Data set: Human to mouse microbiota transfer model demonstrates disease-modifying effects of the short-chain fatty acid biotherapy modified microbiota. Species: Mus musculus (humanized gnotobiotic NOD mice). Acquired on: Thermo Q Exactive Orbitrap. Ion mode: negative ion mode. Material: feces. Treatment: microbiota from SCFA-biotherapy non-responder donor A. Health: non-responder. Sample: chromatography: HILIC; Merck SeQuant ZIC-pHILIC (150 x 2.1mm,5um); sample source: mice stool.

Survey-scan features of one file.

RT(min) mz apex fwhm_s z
11.76 289.0559 4.0e5 35 -
11.76 416.2138 3.5e5 16 -
11.76 205.0547 2.7e5 10 -
11.78 307.0853 2.2e6 18 -
11.78 372.1286 4.2e5 29 -
11.78 378.1395 3.7e5 69 -
11.79 133.0505 2.3e6 27 -
11.79 225.0989 2.0e6 15 -
11.79 339.1920 4.7e5 15 -
11.79 257.1253 4.5e5 15 -
11.79 298.0913 4.0e5 60 -
11.79 391.1354 3.8e5 12 -
11.79 178.0718 3.7e5 16 -
11.79 309.0819 2.7e5 20 -
11.79 188.0926 2.7e5 48 -
11.81 211.0610 5.5e5 16 -
11.81 257.1026 3.8e5 70 -
11.81 339.1185 3.1e5 23 -
11.82 185.0452 1.2e6 24 -
11.82 174.0406 4.5e5 25 -
11.82 277.0383 4.0e5 15 -
11.82 279.0718 3.3e5 50 -
11.82 287.0953 3.0e5 20 -
11.82 173.0079 2.9e5 11 -
11.84 151.0259 2.0e6 15 -
11.84 329.1470 9.0e5 15 -
11.84 453.1500 5.9e5 24 -
11.84 275.1437 4.2e5 17 -
11.84 264.0601 3.1e5 17 -
11.85 242.0778 2.7e6 17 -
11.85 319.1148 1.2e6 15 -
11.85 296.1231 2.8e5 14 -
11.87 123.0450 6.2e5 23 -
11.87 349.1613 3.4e5 15 -
11.87 193.0503 3.1e5 32 -
11.87 178.0436 3.0e5 24 -
11.87 444.2451 2.7e5 15 -
11.88 323.1234 4.1e5 64 -
11.88 342.1324 3.4e5 12 -
11.88 301.1226 3.0e5 11 -
11.90 240.0873 8.7e5 52 -
11.90 346.1616 4.4e5 31 -
11.90 399.1766 2.7e5 22 -
11.91 220.0392 1.1e6 15 -
11.91 286.1884 8.1e5 31 -
11.91 281.0659 2.8e5 31 -
11.93 158.0369 3.9e5 15 -
11.93 141.0556 3.7e5 30 -
11.93 227.0922 3.0e5 15 -
11.94 258.1820 1.2e6 31 -
11.94 218.0663 1.1e6 19 -
11.94 373.1720 5.4e5 55 -
11.94 250.0385 5.1e5 18 -
11.94 577.1878 3.5e5 24 -
11.94 375.1403 3.2e5 32 -
11.94 216.0509 3.0e5 56 -
11.94 345.1091 2.9e5 12 -
11.96 292.0910 1.5e6 39 -
11.96 234.0379 8.4e5 25 -
11.96 347.1119 7.7e5 19 -
11.96 374.0700 4.9e5 17 -
11.96 299.1246 4.3e5 15 -
11.96 256.1187 3.7e5 20 -
11.96 290.0344 3.4e5 5 -
11.96 146.0821 2.8e5 33 -
11.98 300.1202 1.7e6 18 -
11.98 209.0663 1.5e6 36 -
11.98 293.0878 1.3e6 137 -
11.98 238.0578 1.1e6 15 -
11.98 178.0507 7.3e5 16 -
11.98 505.1657 6.3e5 13 -
11.98 279.0887 3.7e5 18 -
11.98 125.0354 3.1e5 31 -
11.98 359.0749 2.7e5 24 -
11.99 317.0810 2.7e6 15 -
11.99 213.0766 5.3e5 87 -
11.99 339.0633 3.7e5 14 -
11.99 119.0499 3.7e5 12 -
11.99 386.2398 3.1e5 38 -
12.01 425.1670 1.1e6 18 1
12.01 176.0349 7.6e5 15 -
12.01 243.0256 6.6e5 15 -
12.01 221.0232 3.4e5 31 -
12.01 165.0666 3.0e5 29 -
12.02 232.0283 5.1e5 16 -
12.02 308.9967 3.2e5 13 -
12.02 135.0449 2.8e5 27 -
12.04 187.0608 1.1e6 28 -
12.04 271.0933 8.0e5 25 -
12.04 237.0613 7.4e5 20 -
12.04 387.1084 7.4e5 22 -
12.04 252.0489 4.5e5 46 -
12.04 369.1658 3.3e5 38 -
12.04 345.1099 3.0e5 6 -
12.04 399.0824 2.7e5 10 -
12.05 113.0354 5.6e5 25 -
12.05 183.0554 3.3e5 14 -
12.05 308.0994 3.2e5 35 -
12.07 283.0389 1.9e6 15 -
12.07 247.0455 3.7e5 46 -
12.07 297.1454 3.3e5 9 -
12.07 150.0554 3.3e5 34 -
12.07 102.0559 3.2e5 10 -
12.07 205.0540 2.7e5 14 -
12.08 203.0670 2.7e6 28 -
12.08 205.0348 9.9e5 32 -
12.08 289.1051 9.1e5 24 -
12.08 243.1234 8.7e5 49 -
12.08 255.0505 5.0e5 22 -
12.08 329.0997 3.6e5 8 -
12.08 161.0089 3.3e5 13 -
12.08 341.0536 3.2e5 15 -
12.08 341.0864 2.9e5 28 -
12.10 364.1247 5.2e5 18 -
12.10 162.0307 5.0e5 15 -
12.10 140.0351 4.6e5 18 -
12.10 225.0491 3.7e5 22 -
12.10 345.2137 3.6e5 29 -
12.10 207.0387 3.3e5 12 -
12.11 243.0870 2.8e5 24 -
12.13 204.0293 1.8e6 26 -
12.13 244.0458 1.6e6 14 -
12.13 347.1449 4.9e5 18 -
12.13 108.0452 4.9e5 18 -
12.13 160.0401 3.9e5 28 -
12.13 149.0613 3.3e5 6 -
12.14 231.0872 1.9e6 34 -
12.14 277.1164 1.2e6 15 -
12.14 185.0566 7.2e5 17 -
12.14 399.1506 2.8e5 10 -
12.14 325.1144 2.7e5 5 -
12.16 119.0347 1.0e6 25 -
12.16 149.0550 4.0e5 11 -
12.16 156.0663 3.3e5 6 -
12.16 302.1229 3.2e5 16 -
12.16 165.0554 2.7e5 15 -
12.17 288.1079 1.1e6 51 -
12.17 276.1084 1.0e6 41 -
12.17 239.1033 7.8e5 15 -
12.19 347.0959 8.1e5 12 -
12.19 395.1194 4.6e5 19 -
12.19 371.1566 3.9e5 15 -
12.19 326.0876 3.5e5 36 -
12.19 358.1497 3.4e5 21 -
12.19 204.0704 3.0e5 12 -
12.20 131.0347 8.8e5 29 -
12.20 473.1493 4.7e5 18 -
12.20 337.0946 4.6e5 22 -
12.20 218.9943 3.6e5 13 -
12.20 211.0196 3.6e5 16 -
12.20 424.1099 3.0e5 17 -
12.22 316.1154 1.4e6 31 -
12.22 171.0273 1.3e6 18 -
12.22 199.0082 8.7e5 14 -
12.22 244.0936 4.7e5 24 -
12.22 315.1194 4.3e5 18 -
12.22 338.0480 3.1e5 21 -
12.23 128.0715 1.6e6 16 -
12.23 316.0658 1.5e6 17 -
12.23 203.0923 1.2e6 41 -
12.23 179.0347 7.6e5 28 -
12.23 149.0220 6.2e5 5 -
12.23 302.0453 6.1e5 14 -
12.23 269.1256 4.2e5 15 -
12.23 515.1974 3.6e5 99 -
12.23 713.4715 2.7e5 6 -
12.25 389.0563 7.8e5 31 -
12.25 149.0330 7.7e5 16 -
12.25 240.0986 7.4e5 32 -
12.25 149.0354 6.2e5 14 -
12.25 145.0616 6.2e5 15 -
12.25 299.0991 5.6e5 12 -
12.25 176.0562 5.1e5 23 -
12.25 248.0590 3.9e5 46 -
12.25 325.1399 3.5e5 15 -
12.25 268.0129 3.5e5 17 -
12.25 233.0278 3.2e5 24 -
12.25 246.0613 2.8e5 9 -
12.26 440.1401 4.9e5 21 -
12.26 159.0297 4.0e5 35 -
12.26 222.0979 3.6e5 17 -
12.26 237.0404 3.5e5 74 -
12.26 207.0079 2.9e5 9 -
12.26 201.0511 2.8e5 24 -
12.26 321.1008 2.7e5 32 -
12.28 333.1453 1.3e6 14 -
12.28 198.0158 1.0e6 13 -
12.28 181.0175 4.7e5 15 -
12.28 206.0667 3.1e5 30 -
12.28 355.1276 3.0e5 20 -
12.28 201.0872 2.7e5 15 -
12.28 430.1327 2.7e5 28 -
12.29 396.1284 3.3e5 40 -
12.29 316.0408 2.7e5 23 -
12.29 246.1090 2.7e5 27 -
12.31 388.0630 2.0e6 54 -
12.31 258.0612 6.9e5 53 -
12.31 287.1366 4.2e5 17 -
12.31 261.0972 4.0e5 19 -
12.31 353.1456 3.8e5 15 -
